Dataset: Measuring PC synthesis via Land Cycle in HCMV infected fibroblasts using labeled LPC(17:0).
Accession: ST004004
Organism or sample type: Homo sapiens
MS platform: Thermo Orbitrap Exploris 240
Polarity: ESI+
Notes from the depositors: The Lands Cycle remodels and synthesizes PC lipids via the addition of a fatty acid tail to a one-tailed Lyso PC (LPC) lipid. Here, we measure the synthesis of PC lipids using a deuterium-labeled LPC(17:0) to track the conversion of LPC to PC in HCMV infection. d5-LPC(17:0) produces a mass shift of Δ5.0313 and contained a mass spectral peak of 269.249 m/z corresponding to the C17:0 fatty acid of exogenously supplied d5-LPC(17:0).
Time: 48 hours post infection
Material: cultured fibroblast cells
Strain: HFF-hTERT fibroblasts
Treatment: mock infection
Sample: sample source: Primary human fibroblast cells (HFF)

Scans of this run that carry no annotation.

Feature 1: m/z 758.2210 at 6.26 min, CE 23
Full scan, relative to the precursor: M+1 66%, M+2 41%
mass = 149.0452; 167.0554; 184.0734; 202.0780; 221.0847; 225.0437; 239.0954; 281.0512; 295.1042; 299.0617; 341.0186; 355.0696; 359.0287; 415.0372; 429.0887; 503.1076; 617.5133; 758.2256
RA = 14; 9; 51; 36; 19; 13; 13; 58; 11; 100; 14; 50; 33; 41; 68; 55; 7; 6

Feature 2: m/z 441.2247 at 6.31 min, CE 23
mass = 84.0802; 84.0837; 228.9703; 286.7434; 336.2081; 392.7118; 441.2244
RA = 1; 1; 3; 1; 1; 1; 100

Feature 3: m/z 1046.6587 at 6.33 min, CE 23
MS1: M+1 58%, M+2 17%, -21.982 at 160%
mass = 884.6014; 1046.6578
RA = 1; 100

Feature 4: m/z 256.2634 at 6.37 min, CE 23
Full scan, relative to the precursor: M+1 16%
mass = 256.2632
RA = 100

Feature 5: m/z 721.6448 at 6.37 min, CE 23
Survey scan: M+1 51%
mass = 80.9480; 184.0734; 185.0770; 228.9583; 228.9734; 365.8126; 380.3156; 467.3622; 496.5233; 721.6440
RA = 1; 16; 1; 1; 2; 1; 3; 1; 1; 100

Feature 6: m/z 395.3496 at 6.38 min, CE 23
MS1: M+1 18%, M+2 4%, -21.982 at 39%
mass = 89.0143; 103.0576; 121.8423; 228.9699; 395.3494
RA = 1; 2; 1; 2; 100

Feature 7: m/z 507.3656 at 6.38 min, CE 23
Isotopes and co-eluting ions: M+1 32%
mass = 109.9374; 228.9629; 235.0542; 507.3650
RA = 1; 1; 1; 100

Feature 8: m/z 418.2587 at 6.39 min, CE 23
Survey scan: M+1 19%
mass = 74.0752; 100.9642; 138.9385; 195.8230; 202.1357; 228.9561; 228.9685; 252.7692; 287.9970; 380.1474; 391.4030
RA = 55; 48; 56; 54; 55; 61; 100; 58; 55; 57; 52

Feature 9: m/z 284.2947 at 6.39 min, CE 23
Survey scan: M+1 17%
mass = 284.2944
RA = 100

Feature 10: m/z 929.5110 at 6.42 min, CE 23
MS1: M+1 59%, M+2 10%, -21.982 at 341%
mass = 286.9902; 929.5112
RA = 21; 100

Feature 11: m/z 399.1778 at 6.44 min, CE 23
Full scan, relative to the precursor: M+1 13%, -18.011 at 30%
mass = 57.0699; 116.1071; 134.1176; 363.1768; 380.3527; 381.3567; 389.3058; 399.1775
RA = 1; 2; 2; 1; 1; 1; 1; 100

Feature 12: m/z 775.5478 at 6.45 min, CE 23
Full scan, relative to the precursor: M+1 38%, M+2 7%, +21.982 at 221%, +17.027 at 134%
mass = 184.0733; 185.0771; 228.9611; 290.9758; 295.8273; 330.3036; 339.2886; 658.5632
RA = 100; 6; 11; 4; 4; 4; 25; 4

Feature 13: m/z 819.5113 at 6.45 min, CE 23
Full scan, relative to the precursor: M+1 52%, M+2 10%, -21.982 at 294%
mass = 184.0736; 202.0657; 463.2195; 819.5107
RA = 1; 1; 1; 100

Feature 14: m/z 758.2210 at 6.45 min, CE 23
mass = 149.0453; 184.0733; 207.9984; 221.0849; 225.0433; 239.0954; 281.0514; 295.1037; 299.0615; 341.0184; 355.0689; 359.0280; 415.0364; 429.0889; 503.1077; 573.4872; 700.4880; 758.2228
RA = 17; 48; 21; 18; 9; 15; 53; 11; 100; 22; 45; 43; 47; 74; 55; 8; 15; 8

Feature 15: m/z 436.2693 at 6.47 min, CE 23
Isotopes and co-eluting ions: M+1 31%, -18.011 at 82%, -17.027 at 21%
mass = 63.9947; 196.8670; 207.0386; 266.7376
RA = 98; 83; 88; 100

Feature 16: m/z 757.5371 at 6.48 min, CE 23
mass = 184.0733; 195.0028; 207.9981; 221.0849; 225.0430; 228.9651; 239.0953; 281.0514; 299.0614; 341.0175; 355.0693; 359.0295; 399.9489; 415.0360; 429.0875; 503.1070; 550.4918; 697.5276
RA = 12; 11; 36; 25; 12; 21; 20; 40; 100; 19; 49; 35; 9; 46; 63; 60; 10; 10

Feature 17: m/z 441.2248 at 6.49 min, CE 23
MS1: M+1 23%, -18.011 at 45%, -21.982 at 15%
mass = 62.9317; 80.9745; 130.0521; 224.8088; 228.9674; 237.2261; 374.7534; 441.2248
RA = 1; 1; 1; 1; 2; 1; 1; 100

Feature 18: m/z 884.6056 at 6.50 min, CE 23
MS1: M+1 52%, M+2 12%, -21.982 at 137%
mass = 283.0187; 884.6057
RA = 1; 100

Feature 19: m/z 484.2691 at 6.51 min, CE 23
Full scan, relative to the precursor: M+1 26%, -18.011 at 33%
mass = 52.9151; 105.0991; 133.0803; 133.0862; 161.1111; 306.8676; 449.9043; 467.3580; 484.2746
RA = 8; 6; 7; 12; 8; 7; 7; 14; 100

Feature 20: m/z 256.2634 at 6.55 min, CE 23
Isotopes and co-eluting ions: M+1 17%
mass = 256.2632
RA = 100

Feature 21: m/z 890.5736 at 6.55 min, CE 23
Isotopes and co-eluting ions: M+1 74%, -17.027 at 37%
mass = 153.9474; 184.0734; 214.0773; 228.9627
RA = 40; 77; 48; 100

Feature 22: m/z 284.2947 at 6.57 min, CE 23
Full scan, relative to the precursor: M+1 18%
mass = 284.2944
RA = 100

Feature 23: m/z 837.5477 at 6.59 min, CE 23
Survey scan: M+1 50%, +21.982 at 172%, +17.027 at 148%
mass = 131.8325; 184.0736; 188.0029; 198.2306; 228.9584; 228.9714; 392.4417; 445.1599; 452.4696; 577.5198; 584.3391; 652.5390; 711.5414; 791.5247; 837.5516
RA = 32; 74; 34; 39; 67; 77; 32; 33; 34; 100; 32; 51; 84; 40; 50

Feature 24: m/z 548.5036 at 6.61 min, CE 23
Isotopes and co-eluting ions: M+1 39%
mass = 228.9639; 331.9772; 382.2032; 456.2037; 463.0542; 476.7460
RA = 100; 68; 81; 64; 63; 72

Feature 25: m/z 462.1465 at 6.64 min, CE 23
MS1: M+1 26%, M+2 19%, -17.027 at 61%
mass = 100.8849; 133.9778; 142.0182; 184.0228; 228.9673; 404.2791
RA = 52; 45; 56; 45; 100; 47

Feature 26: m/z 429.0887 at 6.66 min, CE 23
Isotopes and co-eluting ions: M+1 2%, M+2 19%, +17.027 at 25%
mass = 73.0468; 91.0573; 149.0448; 167.0554; 341.0176; 342.0179; 359.0283; 360.0287
RA = 15; 8; 9; 6; 12; 38; 31; 100

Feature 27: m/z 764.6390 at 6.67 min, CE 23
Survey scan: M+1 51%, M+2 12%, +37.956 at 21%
mass = 184.0732; 482.3855; 500.3942; 623.4985; 764.6382
RA = 2; 1; 5; 1; 100

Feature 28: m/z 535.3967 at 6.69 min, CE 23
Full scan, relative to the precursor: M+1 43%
mass = 369.2990; 535.3961
RA = 1; 100

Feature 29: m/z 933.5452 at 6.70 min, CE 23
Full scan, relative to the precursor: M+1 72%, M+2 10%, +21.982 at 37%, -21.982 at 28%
mass = 283.0188; 286.9902; 287.9941; 651.5335; 673.5155; 691.5233; 933.5369
RA = 47; 9; 3; 10; 34; 2; 100

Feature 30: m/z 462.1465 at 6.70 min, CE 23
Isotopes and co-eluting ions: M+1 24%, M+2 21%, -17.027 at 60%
mass = 56.0190; 100.9582; 142.0335; 228.9697
RA = 31; 25; 28; 100

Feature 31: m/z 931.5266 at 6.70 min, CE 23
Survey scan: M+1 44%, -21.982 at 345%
mass = 286.9901; 931.5261
RA = 22; 100

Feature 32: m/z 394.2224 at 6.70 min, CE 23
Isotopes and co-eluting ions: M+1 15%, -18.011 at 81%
mass = 98.8861; 228.9695; 345.0291
RA = 83; 90; 100

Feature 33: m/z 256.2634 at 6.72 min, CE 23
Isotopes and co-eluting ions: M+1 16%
mass = 256.2631
RA = 100

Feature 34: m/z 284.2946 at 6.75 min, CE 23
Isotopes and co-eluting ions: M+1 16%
mass = 284.2944
RA = 100

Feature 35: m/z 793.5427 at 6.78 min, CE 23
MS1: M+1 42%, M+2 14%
mass = 184.0732; 542.4901; 666.4821; 725.5554; 793.5378
RA = 11; 6; 51; 100; 6

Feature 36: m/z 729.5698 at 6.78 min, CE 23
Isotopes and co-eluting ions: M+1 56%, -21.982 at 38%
mass = 184.0732; 670.4960; 711.5601; 729.5692
RA = 73; 4; 100; 6

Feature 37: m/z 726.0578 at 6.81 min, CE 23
mass = 86.0964; 542.4903; 543.4935; 666.4823; 667.4858
RA = 8; 30; 8; 100; 36

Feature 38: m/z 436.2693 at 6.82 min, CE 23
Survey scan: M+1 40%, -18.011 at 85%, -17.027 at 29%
mass = 54.1169; 58.1015; 72.7550; 77.9542; 83.4257; 109.2836; 123.3366; 172.9139; 184.3245; 203.5842; 228.9627; 237.5529
RA = 43; 36; 31; 36; 35; 33; 36; 35; 35; 34; 100; 37

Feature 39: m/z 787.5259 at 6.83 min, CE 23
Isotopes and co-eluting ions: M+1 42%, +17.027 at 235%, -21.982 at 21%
mass = 184.0734; 603.5342; 647.5021; 729.4539
RA = 15; 100; 6; 5

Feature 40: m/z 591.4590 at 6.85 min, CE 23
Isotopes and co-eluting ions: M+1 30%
mass = 591.4587
RA = 100

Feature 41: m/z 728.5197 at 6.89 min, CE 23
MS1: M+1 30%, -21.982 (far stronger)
mass = 86.0964; 146.9818; 184.0732; 523.4710; 545.4536; 545.5002; 668.4886; 669.4413; 710.5634; 728.5154
RA = 8; 22; 39; 10; 33; 3; 6; 64; 15; 100

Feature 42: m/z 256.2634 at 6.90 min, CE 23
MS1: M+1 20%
mass = 256.2631
RA = 100

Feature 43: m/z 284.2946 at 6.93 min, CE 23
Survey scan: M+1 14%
mass = 284.2943
RA = 100

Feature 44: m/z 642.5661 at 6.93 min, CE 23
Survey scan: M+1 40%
mass = 74.0601; 140.0076; 191.1069; 216.9000; 459.1958; 500.6602; 624.6607; 642.5568
RA = 22; 25; 37; 24; 23; 25; 29; 100

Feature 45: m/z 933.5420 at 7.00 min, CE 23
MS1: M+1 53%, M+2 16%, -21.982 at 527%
mass = 286.9900; 933.5416
RA = 18; 100

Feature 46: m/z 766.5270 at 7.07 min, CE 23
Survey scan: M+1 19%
mass = 184.0733; 623.5027; 624.5059; 625.5090
RA = 7; 8; 15; 100

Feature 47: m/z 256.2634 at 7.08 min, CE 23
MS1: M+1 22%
mass = 256.2632
RA = 100

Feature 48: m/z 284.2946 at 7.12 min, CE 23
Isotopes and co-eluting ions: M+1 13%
mass = 284.2944
RA = 100

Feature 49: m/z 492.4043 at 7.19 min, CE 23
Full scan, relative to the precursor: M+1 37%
mass = 103.0578; 135.0807; 183.8388; 184.0741; 209.1174; 244.8411; 255.8497
RA = 100; 96; 78; 79; 77; 62; 58

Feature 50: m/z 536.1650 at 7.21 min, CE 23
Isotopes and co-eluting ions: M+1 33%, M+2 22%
mass = 149.0449; 167.0555; 221.0842; 223.0636; 239.0948; 281.0509; 299.0617; 341.0182; 359.0282; 415.0366; 503.1074; 519.1381
RA = 14; 9; 7; 7; 5; 43; 100; 5; 10; 47; 38; 6

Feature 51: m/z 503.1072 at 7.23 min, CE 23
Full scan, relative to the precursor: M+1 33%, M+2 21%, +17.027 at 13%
mass = 73.0468; 149.0448; 167.0554; 221.0842; 239.0949; 281.0508; 299.0615; 341.0175; 344.9761; 359.0282; 415.0363; 503.1070
RA = 6; 33; 27; 10; 12; 35; 100; 8; 15; 23; 79; 17

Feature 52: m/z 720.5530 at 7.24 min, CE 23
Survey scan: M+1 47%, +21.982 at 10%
mass = 184.0733; 720.5529
RA = 100; 21

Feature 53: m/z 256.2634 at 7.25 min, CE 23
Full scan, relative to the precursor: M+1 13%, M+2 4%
mass = 256.2632
RA = 100

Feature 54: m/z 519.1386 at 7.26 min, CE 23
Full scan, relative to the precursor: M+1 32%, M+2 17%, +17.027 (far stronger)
mass = 73.0468; 91.0574; 149.0448; 167.0554; 221.0845; 223.0635; 228.9625; 239.0947; 281.0509; 299.0616; 341.0173; 344.9765; 359.0282; 415.0363
RA = 6; 5; 28; 19; 6; 7; 4; 7; 48; 100; 7; 14; 16; 58

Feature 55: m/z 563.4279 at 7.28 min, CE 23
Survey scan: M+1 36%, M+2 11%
mass = 397.3308; 563.4272
RA = 1; 100

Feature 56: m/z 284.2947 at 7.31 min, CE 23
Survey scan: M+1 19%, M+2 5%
mass = 284.2944
RA = 100

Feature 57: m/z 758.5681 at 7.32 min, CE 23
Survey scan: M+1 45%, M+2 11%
mass = 184.0732; 758.5681
RA = 100; 22

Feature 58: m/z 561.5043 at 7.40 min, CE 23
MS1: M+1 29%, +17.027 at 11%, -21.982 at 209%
mass = 228.9651; 561.5037
RA = 1; 100

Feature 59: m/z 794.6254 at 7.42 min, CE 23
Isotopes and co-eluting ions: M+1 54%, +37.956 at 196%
mass = 184.0732; 611.4999; 735.4928; 794.6270
RA = 100; 11; 18; 17

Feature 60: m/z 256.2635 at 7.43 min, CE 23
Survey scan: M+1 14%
mass = 256.2632
RA = 100
